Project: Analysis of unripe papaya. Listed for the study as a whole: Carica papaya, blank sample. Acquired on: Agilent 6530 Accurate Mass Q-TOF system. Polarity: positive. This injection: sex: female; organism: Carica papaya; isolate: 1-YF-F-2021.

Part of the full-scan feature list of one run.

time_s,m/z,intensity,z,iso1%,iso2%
2056,279.158,1.3e3,-,-,-
2056,337.143,2.8e3,1,29,-
2057,391.284,1.6e3,-,-,-
2057,424.279,1.3e3,-,-,-
2057,279.160,1.4e3,-,-,-
2057,172.114,1.2e3,-,-,-
2057,102.089,1.4e3,-,-,-
2058,158.153,1.5e3,-,-,-
2059,391.288,1.3e3,-,-,-
2060,388.393,1.6e3,-,-,-
2060,193.144,1.4e3,-,-,-
2061,308.278,1.3e3,-,-,-
2061,274.273,2.2e3,-,-,-
2062,408.312,1.8e3,-,-,-
2062,228.195,1.8e3,-,-,-
2063,230.247,2.5e3,-,-,-
2063,386.398,1.3e3,-,-,-
2063,319.281,1.5e3,-,-,-
2063,102.084,1.3e3,-,-,-
2064,335.277,1.3e3,-,-,-
2064,427.375,1.9e3,-,-,-
2065,275.261,1.6e3,-,-,-
2066,335.279,1.3e3,-,-,-
2066,158.082,1.3e3,-,-,-
2066,228.199,1.7e3,-,-,-
2066,454.370,1.2e3,-,-,-
2066,102.088,1.4e3,-,-,-
2067,694.140,2.0e3,-,-,-
2067,193.141,1.2e3,-,-,-
2067,363.309,1.2e3,-,-,-
2068,668.615,1.2e3,-,-,-
2069,308.279,1.4e3,-,-,-
2069,312.361,2.1e3,-,-,-
2069,261.110,2.5e3,-,-,-
2070,218.211,2.0e3,-,-,-
2070,102.085,1.4e3,-,-,-
2070,98.061,1.8e3,-,-,-
2070,427.373,1.6e3,-,-,-
2071,158.963,1.3e3,-,-,-
2071,391.284,2.2e3,-,-,-
2071,185.097,1.3e3,-,-,-
2072,336.311,1.8e3,-,-,-
2072,246.241,1.4e3,-,-,-
2072,274.272,1.8e3,-,-,-
2072,748.037,1.7e3,-,-,-
2073,185.094,1.8e3,-,-,-
2075,230.249,1.8e3,-,-,-
2075,408.311,1.8e3,-,-,-
2075,163.130,1.5e3,-,-,-
2075,158.964,1.5e3,-,-,-
2075,246.242,1.3e3,-,-,-
2076,424.284,1.6e3,-,-,-
2076,382.439,1.5e3,-,-,-
2076,158.153,1.4e3,-,-,-
2076,640.585,1.3e3,-,-,-
2076,149.023,1.5e3,-,-,-
2076,274.274,1.7e3,-,-,-
2076,304.297,1.3e3,-,-,-
2077,748.037,1.7e3,-,-,-
2077,193.143,1.4e3,-,-,-
2077,352.306,2.4e3,-,-,-
2077,408.310,2.1e3,-,-,-
2077,158.081,1.9e3,-,-,-
2077,218.210,1.6e3,-,-,-
2078,319.281,1.4e3,-,-,-
2078,660.489,1.3e3,-,-,-
2079,640.591,1.6e3,-,-,-
2079,60.045,2.8e3,-,-,-
2080,341.396,1.8e3,-,-,-
2080,114.091,1.7e3,-,-,-
2082,336.307,1.7e3,-,-,-
2082,144.981,1.6e3,-,-,-
2082,114.093,1.5e3,-,-,-
2082,440.362,2.7e3,-,-,-
2082,572.436,2.3e3,-,-,-
2082,279.161,1.3e3,-,-,-
2083,319.284,1.3e3,-,-,-
2083,924.013,2.3e3,-,-,-
2083,230.247,2.2e3,-,-,-
2084,102.090,1.2e3,-,-,-
2085,512.413,1.4e3,-,-,-
2086,482.402,1.4e3,-,-,-
2086,163.127,1.3e3,-,-,-
2087,149.023,1.4e3,-,-,-
2087,102.084,1.4e3,-,-,-
2087,556.438,1.3e3,-,-,-
2088,748.037,1.5e3,-,-,-
2088,454.373,1.5e3,-,-,-
2089,473.323,2.9e3,-,-,-
2089,415.320,2.1e3,-,-,-
2089,424.351,1.8e3,-,-,-
2090,572.436,2.6e3,-,-,-
2090,336.308,1.7e3,-,-,-
2090,482.401,1.3e3,-,-,-
2090,616.462,2.0e3,-,-,-
2091,230.247,2.3e3,-,-,-
2091,141.114,1.2e3,-,-,-
2091,274.273,2.0e3,-,-,-
2091,158.963,1.5e3,-,-,-
2091,482.395,1.4e3,-,-,-
2092,424.359,1.9e3,-,-,-
2092,246.242,1.4e3,-,-,-
2092,369.430,1.8e3,-,-,-
2092,441.350,1.3e3,-,-,-
2093,218.210,1.9e3,-,-,-
2094,420.321,1.9e3,-,-,-
2094,114.091,1.8e3,-,-,-
2094,185.094,1.8e3,-,-,-
2094,279.163,1.6e3,-,-,-
2094,694.141,2.4e3,-,-,-
2095,193.143,1.3e3,-,-,-
2095,102.087,1.4e3,-,-,-
2095,496.416,1.3e3,-,-,-
2095,660.489,1.3e3,-,-,-
2096,391.284,2.0e3,-,-,-
2096,308.279,1.5e3,-,-,-
2096,512.411,1.4e3,-,-,-
2096,226.180,1.2e3,-,-,-
2097,380.334,2.1e3,-,-,-
2097,473.321,1.5e3,-,-,-
2097,484.384,3.1e3,-,-,-
2098,185.097,1.7e3,-,-,-
2098,616.468,1.3e3,-,-,-
2099,380.333,1.7e3,-,-,-
2099,438.375,1.5e3,-,-,-
2100,228.197,1.9e3,-,-,-
2100,158.153,1.4e3,-,-,-
2100,312.361,1.5e3,-,-,-
2101,424.354,1.7e3,-,-,-
2101,350.325,2.0e3,-,-,-
2101,308.280,1.7e3,-,-,-
2101,640.586,1.9e3,-,-,-
2101,218.211,1.6e3,-,-,-
2102,408.316,1.7e3,-,-,-
2102,380.337,1.9e3,-,-,-
2102,274.273,1.9e3,-,-,-
2103,427.376,2.2e3,-,-,-
2103,185.097,1.4e3,-,-,-
2103,149.022,1.3e3,-,-,-
2103,408.310,2.0e3,-,-,-
2104,748.038,1.7e3,-,-,-
2104,420.320,1.7e3,-,-,-
2104,391.283,1.7e3,-,-,-
2105,163.131,1.3e3,-,-,-
2106,484.381,2.7e3,-,-,-
2107,424.361,1.9e3,-,-,-
2107,158.081,1.5e3,-,-,-
2107,694.141,2.5e3,-,-,-
2107,185.092,1.8e3,-,-,-
2107,408.316,1.8e3,-,-,-
2108,391.286,1.9e3,-,-,-
2109,424.355,1.8e3,-,-,-
2110,218.212,1.6e3,-,-,-
2110,158.963,1.4e3,-,-,-
2110,424.280,1.3e3,-,-,-
2111,924.014,2.3e3,-,-,-
2111,158.153,1.4e3,-,-,-
2112,102.086,1.3e3,-,-,-
2112,512.414,1.4e3,-,-,-
2113,185.094,1.6e3,-,-,-
2114,748.040,1.6e3,-,-,-
2114,218.210,1.8e3,-,-,-
2114,158.083,1.3e3,-,-,-
2114,308.278,1.6e3,-,-,-
2115,454.374,1.3e3,-,-,-
2115,163.132,1.2e3,-,-,-
2116,312.363,1.2e3,-,-,-
2118,452.392,1.3e3,-,-,-
2118,352.309,2.1e3,-,-,-
2118,420.320,2.1e3,-,-,-
2118,218.210,2.0e3,-,-,-
2118,158.963,1.4e3,-,-,-
2119,163.130,1.3e3,-,-,-
2119,399.239,1.3e3,-,-,-
2119,380.335,1.6e3,-,-,-
2120,149.023,1.7e3,-,-,-
2120,158.081,1.4e3,-,-,-
2121,230.247,1.8e3,-,-,-
2121,144.981,1.4e3,-,-,-
2121,924.016,2.2e3,-,-,-
2121,408.312,1.8e3,-,-,-
2121,102.085,1.5e3,-,-,-
2122,185.096,1.5e3,-,-,-
2122,279.159,1.6e3,-,-,-
2123,158.080,1.4e3,-,-,-
2123,438.369,1.2e3,-,-,-
2123,336.308,1.5e3,-,-,-
2123,335.280,1.3e3,-,-,-
2125,748.038,1.7e3,-,-,-
2125,228.195,1.4e3,-,-,-
2125,102.079,1.3e3,-,-,-
2128,468.388,1.5e3,-,-,-
2128,163.130,1.4e3,-,-,-
2128,158.081,1.4e3,-,-,-
2128,408.315,1.9e3,1,35,-
2129,424.354,1.6e3,-,-,-
2129,424.283,1.3e3,-,-,-
2130,440.357,2.9e3,-,-,-
2130,427.375,2.5e3,-,-,-
2130,114.091,1.4e3,-,-,-
